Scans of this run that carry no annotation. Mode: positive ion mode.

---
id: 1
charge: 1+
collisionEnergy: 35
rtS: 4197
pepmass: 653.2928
mz_array: [635.4431,606.9664,593.1440,581.5715,567.2051,521.1784,520.5376,518.9974,477.2826,469.2406,441.2425,435.1997,425.4259,415.9585,399.4120,369.1877,313.2194,310.0909,273.1399,272.1036,271.0020,233.0319]
intensity_array: [20,6,3,8,17,92,49,17,4,8,16,6,2,3,3,3,5,7,61,72,100,6]

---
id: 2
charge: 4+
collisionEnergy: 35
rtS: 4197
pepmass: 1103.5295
mz_array: [1733.3157,1580.9277,1533.4495,1427.1030,1410.6359,1409.7657,1409.1482,1377.4735,1368.1024,1328.0858,1294.9528,1234.7859,1205.2805,1156.9406,1155.8527,1118.3540,1071.8101,1071.1094,1070.3651,1061.0593,1033.2825,1026.7275]
intensity_array: [5,5,5,10,7,16,15,33,7,16,9,23,28,10,16,5,7,6,100,9,19,7]

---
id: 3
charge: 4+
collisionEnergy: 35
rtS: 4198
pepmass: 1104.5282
mz_array: [1733.1039,1676.5817,1427.1908,1426.5377,1410.5051,1409.2511,1377.8304,1377.2106,1352.2180,1328.2726,1234.6094,1205.4139,1180.5732,1156.0029,1152.5300,1118.6798,1118.0162,1085.0442,1070.2947,1060.5118,1033.4933,947.1713]
intensity_array: [11,10,15,39,10,39,52,40,15,45,26,33,10,38,14,15,26,17,100,11,24,11]

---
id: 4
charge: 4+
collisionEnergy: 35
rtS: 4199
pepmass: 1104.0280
mz_array: [1733.2936,1731.4701,1426.5028,1409.6095,1408.9120,1408.1315,1377.0162,1375.6871,1327.5916,1286.2174,1234.5900,1233.9760,1204.7069,1156.9236,1155.6989,1118.5531,1084.6912,1070.5023,1069.8186,1032.8235,1021.5378,941.3037]
intensity_array: [13,12,55,13,38,15,100,10,96,11,16,25,28,11,76,11,18,13,78,28,13,20]

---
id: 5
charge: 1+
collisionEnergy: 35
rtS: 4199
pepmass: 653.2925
mz_array: [635.6600,634.9998,615.5097,609.6290,566.9492,521.2188,520.3004,519.2368,503.2021,501.1674,487.3356,476.1865,469.0903,441.2640,435.2732,434.2560,405.4108,371.0796,309.3120,273.1279,272.0971,271.0722]
intensity_array: [8,25,3,4,11,100,25,13,5,3,3,3,11,29,3,4,6,3,8,47,80,98]

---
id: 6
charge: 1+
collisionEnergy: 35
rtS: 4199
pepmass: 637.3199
mz_array: [507.2061,453.2553,426.0612,425.2120,403.1821,385.2338,359.2303,315.1296,301.2738]
intensity_array: [13,52,2,100,3,3,9,2,3]

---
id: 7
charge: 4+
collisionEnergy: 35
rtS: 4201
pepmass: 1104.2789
mz_array: [1732.6501,1426.5399,1409.8868,1409.0619,1377.8209,1377.0355,1370.4541,1351.1652,1328.5260,1327.7705,1234.4117,1228.7120,1227.9751,1205.5920,1204.9792,1155.5696,1117.9176,1071.6211,1071.0071,1069.9739,1040.1138,1033.1387]
intensity_array: [11,37,18,51,20,78,10,9,14,72,61,11,13,10,15,79,22,15,9,100,9,20]

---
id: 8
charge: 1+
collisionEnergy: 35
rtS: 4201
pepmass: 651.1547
mz_array: [566.2294,565.2571,520.1386,519.0493,476.2702,434.0179,432.9529,313.0426,272.1343,271.0395]
intensity_array: [7,3,99,30,4,6,3,3,81,100]

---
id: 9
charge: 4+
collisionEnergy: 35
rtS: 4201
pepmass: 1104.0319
mz_array: [1732.9205,1532.5778,1426.6909,1426.0277,1408.0454,1377.2770,1376.4806,1371.2969,1327.8190,1295.1509,1273.0227,1234.0248,1204.6367,1156.0187,1155.1609,1117.4517,1084.5740,1070.8901,1069.9983,1065.4125,1032.9751,941.3461]
intensity_array: [11,7,9,25,12,32,36,9,18,13,7,38,32,11,17,21,11,17,100,17,11,19]

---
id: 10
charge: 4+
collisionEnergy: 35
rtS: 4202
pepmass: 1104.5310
mz_array: [1992.5496,1461.3429,1426.8202,1410.1670,1409.1084,1377.3060,1371.9092,1371.0101,1352.2504,1339.3041,1328.1151,1295.3180,1234.7483,1205.1378,1156.7612,1155.9526,1117.9309,1084.9736,1070.2634,1065.9269,1060.4094,1033.3625]
intensity_array: [7,5,22,16,24,55,6,5,5,5,34,9,23,11,5,31,14,9,100,7,8,22]

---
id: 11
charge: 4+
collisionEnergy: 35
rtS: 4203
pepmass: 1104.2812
mz_array: [1807.4598,1676.2706,1590.6163,1426.4786,1420.4546,1409.3450,1408.5070,1377.1003,1351.8502,1327.7748,1234.6296,1233.7329,1205.4556,1204.6628,1156.1158,1155.3701,1117.6580,1084.2188,1070.7852,1070.1290,1065.7698,1033.2887]
intensity_array: [10,12,15,48,16,32,35,79,12,32,29,17,21,38,45,32,15,27,15,100,10,73]

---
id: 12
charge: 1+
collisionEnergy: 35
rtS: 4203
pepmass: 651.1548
mz_array: [633.8878,565.9940,520.1739,519.2264,476.1431,434.1969,433.0861,272.1224,271.0244]
intensity_array: [4,7,73,41,6,6,3,73,100]

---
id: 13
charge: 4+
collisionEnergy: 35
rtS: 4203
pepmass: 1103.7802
mz_array: [1841.6335,1482.4198,1425.4564,1409.4388,1408.5544,1393.9020,1376.5114,1327.5065,1286.5033,1283.4380,1266.4528,1234.3972,1204.8871,1203.8652,1165.7039,1155.9227,1155.0043,1069.5160,988.4290,975.7061,941.3063,321.1743]
intensity_array: [25,23,68,36,86,17,85,100,32,37,41,19,33,46,19,45,50,78,36,17,39,16]

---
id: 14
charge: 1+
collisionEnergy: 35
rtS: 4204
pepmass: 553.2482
mz_array: [477.2406,423.0862,405.1794]
intensity_array: [8,11,100]

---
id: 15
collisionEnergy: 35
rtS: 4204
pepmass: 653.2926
mz_array: [635.4201,609.2554,607.2818,567.2657,534.8824,523.3252,521.1456,520.2380,519.0143,503.3619,476.1653,469.2470,441.2579,435.3109,434.1212,327.1264,309.3737,279.0545,273.0989,272.0558,271.1556,193.1933]
intensity_array: [17,3,5,18,4,4,100,20,8,4,5,9,21,9,5,4,8,4,61,68,100,4]

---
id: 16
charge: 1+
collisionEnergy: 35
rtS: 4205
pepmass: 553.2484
mz_array: [477.2917,423.2617,422.4585,405.1780,180.9882]
intensity_array: [6,8,3,100,2]

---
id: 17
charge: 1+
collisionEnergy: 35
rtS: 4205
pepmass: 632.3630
mz_array: [614.3471,597.0453,579.2529,561.3677,435.3476,417.3259,399.2723]
intensity_array: [2,7,77,3,100,17,2]

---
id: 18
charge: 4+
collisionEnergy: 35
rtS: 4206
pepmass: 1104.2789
mz_array: [1807.3534,1589.6803,1426.4589,1409.8380,1408.7765,1377.2418,1371.2081,1327.9861,1234.6044,1204.9105,1155.7618,1117.5986,1084.9904,1084.2694,1071.1228,1070.1091,1065.6067,1058.1893,1033.0814,989.1183,941.5752,665.6882]
intensity_array: [8,6,19,12,34,83,9,37,15,33,36,12,9,7,12,100,12,8,24,7,9,7]

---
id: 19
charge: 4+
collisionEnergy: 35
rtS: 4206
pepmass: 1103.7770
mz_array: [1909.5331,1483.1289,1426.3112,1425.6241,1420.1643,1408.2836,1376.8580,1370.8406,1328.2002,1327.2777,1234.0466,1227.6664,1204.8208,1156.1069,1155.0918,1071.4773,1069.7212,1065.1915,1060.6575,1032.6549,1022.3602,941.0813]
intensity_array: [6,7,13,12,23,5,59,9,10,35,19,5,31,8,47,5,100,5,7,23,5,8]

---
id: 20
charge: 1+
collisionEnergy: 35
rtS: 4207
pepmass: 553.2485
mz_array: [477.2592,423.1052,422.2609,405.2610,404.4258]
intensity_array: [7,9,2,100,10]

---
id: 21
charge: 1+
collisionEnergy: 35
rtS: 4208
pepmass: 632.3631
mz_array: [614.2437,596.6873,579.3051,561.4146,435.2774,417.3635]
intensity_array: [3,6,96,3,100,15]

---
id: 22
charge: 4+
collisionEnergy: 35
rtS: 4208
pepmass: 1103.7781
mz_array: [1806.6775,1731.9070,1428.8746,1426.0266,1408.1788,1376.9012,1376.1794,1327.5862,1300.5381,1233.9475,1204.4064,1155.5083,1117.3574,1116.4247,1084.1580,1083.5277,1070.2524,1069.5420,1065.4460,1033.9626,1032.8499,811.1930]
intensity_array: [13,13,13,13,47,100,55,25,13,18,44,84,17,37,46,19,15,38,55,14,21,13]

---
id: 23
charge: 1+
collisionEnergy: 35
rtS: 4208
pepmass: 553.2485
mz_array: [478.2628,477.1367,424.1157,423.1016,406.1870,405.2707,311.0976]
intensity_array: [3,7,3,12,30,100,2]

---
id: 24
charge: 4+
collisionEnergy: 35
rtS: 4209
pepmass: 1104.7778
mz_array: [1676.9906,1461.6041,1427.0319,1410.0432,1409.1368,1377.6764,1377.0710,1352.6356,1328.3008,1235.3439,1234.6689,1205.4615,1156.0806,1118.1671,1085.4548,1084.5980,1071.8950,1070.5978,1069.9774,1065.8783,1060.6526,1033.3682]
intensity_array: [4,5,45,14,16,65,11,5,36,9,21,21,44,18,4,10,6,100,11,6,7,11]

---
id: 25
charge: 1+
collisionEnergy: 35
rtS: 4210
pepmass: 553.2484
mz_array: [535.2543,478.3205,477.1649,424.0989,423.0154,406.2378,405.2725]
intensity_array: [2,2,7,3,13,26,100]

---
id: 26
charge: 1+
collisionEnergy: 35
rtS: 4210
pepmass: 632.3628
mz_array: [614.5778,613.8180,596.6476,579.3576,578.7143,561.4266,435.3687,417.3891,399.2645]
intensity_array: [2,6,4,100,8,3,94,13,2]

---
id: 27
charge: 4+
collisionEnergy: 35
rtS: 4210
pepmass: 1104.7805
mz_array: [1734.2172,1426.9379,1410.3885,1409.6030,1408.7621,1377.6973,1368.2244,1352.6638,1328.9840,1328.1940,1235.0607,1205.6262,1156.1194,1118.4630,1117.7590,1084.9900,1084.2593,1071.3242,1070.4207,1066.0181,1061.1096,1033.5117]
intensity_array: [10,62,8,33,8,100,10,11,28,21,23,27,27,12,8,18,10,11,97,11,15,29]

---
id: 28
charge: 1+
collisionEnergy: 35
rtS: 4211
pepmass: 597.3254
mz_array: [580.4272,579.2512,561.0877,553.2277,551.1832,537.2214,511.1061,507.4214,475.5692,463.3577,435.3057,433.2331,423.3484,395.1471,388.8569,381.0988,351.2310,330.9688,312.2679,297.2694,269.1377,180.9886]
intensity_array: [25,100,14,45,12,10,20,9,13,13,12,55,6,11,6,6,7,6,12,7,10,7]

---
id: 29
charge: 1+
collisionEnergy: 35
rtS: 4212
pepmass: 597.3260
mz_array: [580.2344,579.1662,561.3834,553.2310,539.2866,535.0146,518.9886,485.9753,477.2704,463.3040,435.4005,432.8705,423.2519,409.1483,353.2886,335.2987,324.0831,302.0651,283.0059,259.0269,227.2028,208.9702]
intensity_array: [16,100,8,29,33,8,8,7,11,15,12,28,10,14,7,8,7,7,13,11,10,8]

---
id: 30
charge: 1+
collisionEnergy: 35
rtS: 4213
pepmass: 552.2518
mz_array: [534.2672,477.2978,476.2843,423.0282,422.1276,405.2870,404.2343,319.1835,310.1584]
intensity_array: [2,3,9,6,9,48,100,2,2]

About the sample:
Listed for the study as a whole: Petroselinum crispum, blank sample
Instrument: LTQ-FT (Thermo Fisher Scientific)
Sample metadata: organism: Petroselinum crispum; treatment: greenhouse grown, 15N labeled; tissue: shoot; cultivar: Paramount
Project: LC-MS analysis of parsley
Repository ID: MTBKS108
